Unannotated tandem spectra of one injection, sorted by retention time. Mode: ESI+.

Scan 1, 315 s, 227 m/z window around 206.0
above 20% of base peak: [100.1156]
5-20%: [55.0546 59.0607 83.0932 101.1179]
below 5%: [95.0648]

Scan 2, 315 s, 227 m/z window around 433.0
above 20% of base peak: [55.0546 59.0607 100.1156 210.1491 227.1756 249.1576 395.2156]
5-20%: [83.0932 110.0602 228.1596 228.1790 337.2123 355.2232 396.2188]

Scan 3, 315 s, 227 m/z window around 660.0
above 20% of base peak: [100.1157 227.1758 249.1577]
5-20%: [55.0546 59.0608 85.0354 111.0443 154.0865 164.9209 182.1543 250.1614 373.2340 599.4023 621.3837]

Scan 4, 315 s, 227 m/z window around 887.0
above 20% of base peak: [73.0469 85.0353 89.1135 91.0627 97.0319 115.0391 126.0552 127.0392 136.0619 142.9389 164.9207 180.8950 196.8686 237.0799]

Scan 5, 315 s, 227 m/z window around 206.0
above 20% of base peak: [100.1156]
5-20%: [55.0546 59.0607 83.0931 101.1179]
below 5%: [95.0648]

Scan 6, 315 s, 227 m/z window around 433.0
above 20% of base peak: [55.0546 59.0607 100.1156 210.1492 227.1757 249.1576 395.2157]
5-20%: [83.0932 91.0596 228.1599 228.1793 337.2125 355.2230 396.2189]

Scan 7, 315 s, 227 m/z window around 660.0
above 20% of base peak: [100.1157 227.1758 249.1577]
5-20%: [55.0183 55.0547 59.0607 95.0536 111.0443 164.9210 182.1544 250.1611 373.2345 599.4019 621.3840]

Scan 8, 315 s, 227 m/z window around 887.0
above 20% of base peak: [85.0353 89.1136 91.0627 97.0319 112.8960 136.0621 142.9388 145.0499 152.0570 164.9208 180.8949 196.8690 832.2391]
5-20%: [126.0552]

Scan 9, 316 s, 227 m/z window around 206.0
above 20% of base peak: [100.1156]
5-20%: [55.0546 59.0607 83.0932 101.1179]
below 5%: [95.0648]

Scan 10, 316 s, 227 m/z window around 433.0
above 20% of base peak: [55.0546 100.1156 210.1492 227.1757 249.1576 395.2157]
5-20%: [59.0607 83.0932 228.1598 228.1793 250.1613 337.2124 355.2231 396.2191]

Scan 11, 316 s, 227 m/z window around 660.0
above 20% of base peak: [100.1157 227.1758 249.1577]
5-20%: [55.0546 59.0608 70.0653 85.0353 111.0443 164.9210 182.1544 250.1613 373.2341 599.4024 621.3843]

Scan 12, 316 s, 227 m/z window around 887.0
above 20% of base peak: [72.0809 85.0353 89.1135 91.0627 97.0318 112.0507 112.8958 126.0551 138.0552 142.9388 145.0498 152.0570 164.9208 180.8947]

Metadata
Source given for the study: Air samples (PM2.5)
Mass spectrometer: Q Exactive HF-X
Preparation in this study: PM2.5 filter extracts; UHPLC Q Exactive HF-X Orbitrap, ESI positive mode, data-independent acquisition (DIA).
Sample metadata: method: Q Exactive HF-X Orbitrap, ESI positive, DIA
Dataset: MCOH LC-Orbitrap HRMS ESI+ POC Dataset
